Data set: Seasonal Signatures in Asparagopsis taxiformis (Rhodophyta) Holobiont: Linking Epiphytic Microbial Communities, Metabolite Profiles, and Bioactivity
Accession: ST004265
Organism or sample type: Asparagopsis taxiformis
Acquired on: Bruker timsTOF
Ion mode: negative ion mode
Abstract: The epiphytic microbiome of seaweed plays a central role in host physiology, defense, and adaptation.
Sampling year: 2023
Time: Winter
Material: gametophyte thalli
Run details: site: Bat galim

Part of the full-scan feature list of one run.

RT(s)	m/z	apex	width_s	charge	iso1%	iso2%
657	171.1393	1.4e3	34	-	-	-
657	601.3543	1.3e3	26	-	-	-
657	666.3041	1.3e3	17	-	-	-
657	755.4267	1.3e3	23	-	-	-
657	713.4281	1.2e3	8	-	-	-
659	719.5509	2.8e3	24	1	55	-
659	539.3271	2.7e3	60	-	-	-
659	730.6292	2.6e3	52	-	-	-
659	697.5050	2.1e3	9	-	-	-
659	367.1624	2.1e3	86	-	-	-
659	846.6393	2.0e3	32	-	-	-
659	536.3829	1.8e3	74	-	-	-
659	710.2653	1.8e3	11	-	-	-
659	555.3099	1.7e3	45	-	-	-
659	511.2612	1.6e3	30	-	-	-
659	517.2820	1.5e3	28	-	-	-
659	764.5807	1.5e3	24	-	-	-
659	719.2004	1.4e3	9	-	-	-
659	722.3020	1.3e3	9	-	-	-
661	855.4639	2.6e3	8	-	-	-
661	731.4378	2.5e3	56	1	68	-
661	839.5373	2.1e3	11	-	-	-
661	857.4632	2.1e3	9	-	-	-
661	585.3611	2.1e3	73	-	-	-
661	705.4734	2.1e3	11	-	-	-
661	669.4110	1.3e3	13	-	-	-
661	539.3911	1.2e3	17	-	-	-
663	598.3708	3.0e3	44	-	-	-
663	555.2676	2.8e3	123	1	40	-
663	170.8454	2.1e3	79	-	-	-
663	903.4492	1.9e3	8	-	-	-
663	311.1178	1.9e3	72	-	-	-
663	770.5772	1.9e3	8	-	-	-
663	736.5294	1.8e3	59	-	-	-
663	680.4780	1.4e3	11	-	-	-
663	554.3637	1.3e3	30	-	-	-
665	714.6260	2.5e3	27	-	-	-
667	720.6047	2.6e3	60	-	-	-
667	762.5483	2.1e3	33	-	-	-
669	383.1754	2.5e3	86	-	-	-
669	411.1702	2.0e3	124	-	-	-
671	363.1855	1.9e3	86	-	-	-
671	725.4549	1.4e3	41	-	-	-
672	807.5399	2.9e3	16	-	-	-
672	291.1612	2.5e3	14	-	-	-
672	449.3424	2.0e3	15	-	-	-
674	683.6369	2.4e3	35	-	-	-
674	320.9988	2.2e3	8	-	-	-
674	597.4297	2.0e3	14	-	-	-
674	691.5172	1.9e3	9	-	-	-
674	102.9570	1.7e3	21	-	-	-
677	720.2976	2.9e3	9	-	-	-
678	743.6181	2.5e3	48	1	71	-
679	367.3008	1.3e3	8	-	-	-
681	326.2714	1.5e3	9	-	-	-
683	476.2768	2.7e3	11	-	-	-
683	496.2830	2.1e3	9	-	-	-
683	391.0215	2.1e3	7	-	-	-
691	287.2235	1.7e3	15	-	-	-
694	170.8451	1.2e3	10	-	-	-
695	647.4901	2.1e3	11	-	-	-
695	271.2288	1.3e3	13	-	-	-
696	973.5667	2.6e3	10	1	63	-
697	156.9436	1.9e3	12	-	-	-
699	234.9212	1.8e3	16	-	-	-
700	316.8901	2.5e3	12	-	-	-
701	374.8606	2.9e3	10	-	-	-
701	239.9121	2.8e3	13	-	-	-
701	298.8795	2.1e3	11	-	-	-
701	320.8811	2.0e3	8	-	-	-
701	174.9541	2.0e3	17	-	-	-
701	290.9039	1.5e3	8	-	-	-
701	256.9231	1.2e3	7	-	-	-
702	100.9680	2.3e3	15	-	-	-
702	300.8750	1.8e3	5	-	-	-
702	525.2124	1.5e3	6	-	-	-
704	314.8941	2.2e3	14	-	-	-
704	382.8405	1.4e3	6	-	-	-
704	380.8481	1.3e3	4	-	-	-
705	134.8948	2.4e3	31	-	-	-
705	158.9389	1.9e3	15	-	-	-
706	276.8758	2.3e3	10	-	-	-
708	809.5369	1.6e3	11	-	-	-
708	744.6237	1.4e3	8	-	-	-
709	760.5470	2.5e3	13	-	-	-
709	762.5458	2.2e3	16	-	-	-
709	697.5055	2.1e3	12	-	-	-
709	156.9551	1.5e3	8	-	-	-
710	119.9472	1.6e3	13	-	-	-
711	304.8590	1.2e3	4	-	-	-
713	180.9267	2.6e3	25	-	-	-
714	354.8604	2.1e3	17	-	-	-
714	120.9489	2.1e3	15	-	-	-
715	458.8285	2.7e3	52	-	-	-
715	116.9726	2.2e3	27	-	-	-
715	248.8956	1.9e3	17	-	-	-
715	288.8889	1.8e3	18	-	-	-
715	498.8196	1.7e3	9	-	-	-
718	134.9734	2.2e3	71	-	-	-
722	522.8074	3.0e3	35	-	-	-
